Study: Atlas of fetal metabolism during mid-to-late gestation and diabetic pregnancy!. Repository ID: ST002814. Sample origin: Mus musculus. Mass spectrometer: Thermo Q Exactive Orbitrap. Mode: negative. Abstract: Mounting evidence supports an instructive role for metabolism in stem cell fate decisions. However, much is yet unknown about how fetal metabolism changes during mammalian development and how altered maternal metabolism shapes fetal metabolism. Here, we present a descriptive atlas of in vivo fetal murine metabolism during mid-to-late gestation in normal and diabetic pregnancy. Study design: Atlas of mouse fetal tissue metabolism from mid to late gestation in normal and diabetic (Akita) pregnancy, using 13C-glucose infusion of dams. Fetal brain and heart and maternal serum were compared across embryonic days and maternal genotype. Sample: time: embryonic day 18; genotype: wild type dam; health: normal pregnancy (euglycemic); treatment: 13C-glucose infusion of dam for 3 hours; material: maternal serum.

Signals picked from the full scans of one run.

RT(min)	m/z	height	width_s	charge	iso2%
7.43	521.0302	1.1e5	12	-	-
7.43	87.0256	1.1e5	24	-	-
7.43	89.0131	1.0e5	21	-	-
7.43	179.0269	1.0e5	15	-	-
7.43	527.0851	9.9e4	15	-	-
7.43	308.0719	9.4e4	21	-	-
7.43	546.1694	8.5e4	21	-	-
7.43	99.0071	8.4e4	45	-	-
7.43	179.0627	8.1e4	15	-	-
7.43	138.0179	7.3e4	295	-	-
7.43	495.1274	7.1e4	18	-	-
7.43	101.0115	6.0e4	18	-	-
7.43	76.0379	6.0e4	18	-	-
7.43	101.0337	5.9e4	24	-	-
7.43	77.0138	5.8e4	15	-	-
7.43	92.0230	5.7e4	15	-	-
7.48	376.1334	5.4e5	33	1	26
7.48	85.0279	4.9e5	36	-	-
7.48	371.1157	4.8e5	33	-	-
7.48	346.0541	4.1e5	18	-	-
7.48	103.0295	3.5e5	24	-	-
7.48	132.0365	2.2e5	30	-	-
7.48	378.1478	2.0e5	27	-	-
7.48	550.1759	2.0e5	27	-	-
7.48	83.0122	1.8e5	30	-	-
7.48	202.0708	1.7e5	15	-	-
7.48	370.1543	1.6e5	24	-	-
7.48	89.0412	1.6e5	33	-	-
7.48	112.0499	1.6e5	42	-	-
7.48	228.0803	1.4e5	30	-	-
7.48	272.9987	1.4e5	21	-	-
7.48	72.9915	1.0e5	33	-	-
7.48	396.0168	1.0e5	15	-	-
7.48	179.1180	9.6e4	24	-	-
7.48	89.0451	9.0e4	30	-	-
7.48	493.1212	8.4e4	22	-	-
7.48	106.9790	7.2e4	12	-	-
7.48	87.0346	6.2e4	22	-	-
7.48	624.0622	6.0e4	12	-	-
7.48	92.0561	5.9e4	15	-	-
7.48	126.0389	5.6e4	15	-	-
7.48	152.0337	5.1e4	30	-	-
7.48	184.9867	4.4e4	27	-	-
7.53	123.9703	4.6e5	21	-	-
7.53	335.0935	3.5e5	33	-	-
7.53	123.9861	3.1e5	21	-	-
7.53	559.2060	2.7e5	30	1	-
7.53	372.1184	2.7e5	30	-	-
7.53	125.0339	2.1e5	18	-	-
7.53	173.0439	2.0e5	21	-	-
7.53	95.9785	1.4e5	157	-	-
7.53	89.0139	1.3e5	27	-	-
7.53	417.1858	1.1e5	27	-	-
7.53	101.0704	8.8e4	12	-	-
7.53	439.0532	7.8e4	12	-	-
7.53	295.0669	6.1e4	12	-	-
7.53	135.0435	4.8e4	36	-	-
7.58	193.0339	4.7e5	21	-	-
7.58	291.1297	4.5e5	15	1	22
7.58	145.0429	3.9e5	18	-	-
7.58	314.1175	3.8e5	12	-	-
7.58	242.0504	3.2e5	24	-	-
7.58	145.0152	3.0e5	15	-	-
7.58	356.1480	2.2e5	15	-	-
7.58	315.1181	2.2e5	12	-	-
7.58	167.0421	2.1e5	21	-	-
7.58	103.9973	2.0e5	64	-	-
7.58	253.0554	1.5e5	18	-	-
7.58	308.0311	1.3e5	12	-	-
7.58	191.0546	1.3e5	30	-	-
7.58	195.0588	1.2e5	15	-	-
7.58	278.0414	1.1e5	12	-	-
7.58	111.0184	7.7e4	12	-	-
7.58	148.0640	7.6e4	12	-	-
7.63	266.0870	4.2e5	15	1	-
7.63	382.1022	4.0e5	15	-	-
7.63	175.0709	4.0e5	12	-	-
7.63	299.0962	3.1e5	12	-	-
7.63	365.1189	2.9e5	15	-	-
7.63	114.0180	2.8e5	15	-	-
7.63	386.1083	2.7e5	15	-	-
7.63	188.1025	2.6e5	18	-	-
7.63	161.0551	2.3e5	15	-	-
7.63	272.1072	2.1e5	15	-	-
7.63	388.1233	1.9e5	21	-	-
7.63	267.0710	1.7e5	15	-	-
7.63	316.1240	1.5e5	12	-	-
7.63	171.0177	1.5e5	12	-	-
7.63	195.0402	1.3e5	18	-	-
7.63	371.0814	1.1e5	21	-	-
7.63	218.0656	9.9e4	15	-	-
7.63	122.0010	9.8e4	18	-	-
7.63	297.9714	9.6e4	24	-	-
7.63	249.0537	9.6e4	15	-	-
7.63	194.9790	9.6e4	15	-	-
7.63	243.0376	8.5e4	12	-	-
7.68	217.0814	3.6e5	12	-	-
7.68	289.0689	2.7e5	15	-	-
7.68	170.9953	2.3e5	67	-	-
7.68	343.0442	2.0e5	12	-	-
